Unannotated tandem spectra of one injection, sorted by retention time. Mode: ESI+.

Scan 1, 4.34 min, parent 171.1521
very strong [60-100%]: m/z 72.0455 89.0722 171.1518
strong [25-60%]: m/z 55.0554 83.0868
medium [5-25%]: m/z 69.0708 93.0714 100.1135 107.0872 111.0823 125.0978 130.9685 148.9793 153.0931

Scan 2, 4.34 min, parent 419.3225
very strong [60-100%]: m/z 71.0867 149.0257
strong [25-60%]: m/z 57.0710 85.1025
medium [5-25%]: m/z 124.0773 127.1501
weak [0-5%]: m/z 86.0979 120.0823

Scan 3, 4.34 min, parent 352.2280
very strong [60-100%]: m/z 164.0731
strong [25-60%]: m/z 124.0776 136.0778 138.0935 182.0840 307.1696
medium [5-25%]: m/z 126.0932 152.0733 166.0887 170.0840 184.0997 289.1585
weak [0-5%]: m/z 96.0819 274.0966

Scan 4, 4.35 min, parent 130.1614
very strong [60-100%]: m/z 130.1610
strong [25-60%]: m/z 88.1134
medium [5-25%]: m/z 57.0710 74.0247 74.0975 84.0456 84.0820 87.0052
weak [0-5%]: m/z 85.0661 86.0976

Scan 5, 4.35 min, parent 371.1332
very strong [60-100%]: m/z 166.0888
strong [25-60%]: m/z 148.0778
medium [5-25%]: m/z 106.0667 273.1635 291.1746

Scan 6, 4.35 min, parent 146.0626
very strong [60-100%]: m/z 118.0669
strong [25-60%]: m/z 146.0623
medium [5-25%]: m/z 91.0557 100.1134 123.9664
weak [0-5%]: m/z 72.0818 117.0590

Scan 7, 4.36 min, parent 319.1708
very strong [60-100%]: m/z 319.1693
strong [25-60%]: m/z 150.0935 257.1684 301.1581
medium [5-25%]: m/z 124.0777 136.0780 152.0728 166.0891 194.0842 196.0997 241.0999 246.1401 283.1117 283.1475

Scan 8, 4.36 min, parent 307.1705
very strong [60-100%]: m/z 124.0776 164.0730
strong [25-60%]: m/z 136.0778 138.0934 166.0887 182.0839
medium [5-25%]: m/z 96.0821 126.0932 152.0728 184.0995
weak [0-5%]: m/z 289.1587 307.1674

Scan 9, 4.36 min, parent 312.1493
very strong [60-100%]: m/z 124.0776
medium [5-25%]: m/z 96.0822 110.0616 138.0934 166.0887 206.1201 234.1156 276.1269 294.1376 312.1484

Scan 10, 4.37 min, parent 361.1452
very strong [60-100%]: m/z 273.1273 361.1447
strong [25-60%]: m/z 200.0975 213.1056 227.1207 255.1162 283.1118 301.1224 333.1489
medium [5-25%]: m/z 185.1105 199.0896 199.1264 241.1010 343.1323

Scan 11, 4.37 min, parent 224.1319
very strong [60-100%]: m/z 93.0713 224.1313
strong [25-60%]: m/z 121.0665 165.0571
medium [5-25%]: m/z 58.0662 60.0819 79.0554 91.0556 119.0508 200.9751
weak [0-5%]: m/z 103.0558 105.0462 155.9767 159.9714

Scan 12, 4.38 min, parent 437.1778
very strong [60-100%]: m/z 72.0819 378.1027 420.1506 437.1776
medium [5-25%]: m/z 306.0572 318.0573 321.0806 348.0892 349.0748
weak [0-5%]: m/z 70.0663 164.0719 291.0705 346.0736 366.1011

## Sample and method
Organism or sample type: Mus musculus
Instrument: Q Exactive
Data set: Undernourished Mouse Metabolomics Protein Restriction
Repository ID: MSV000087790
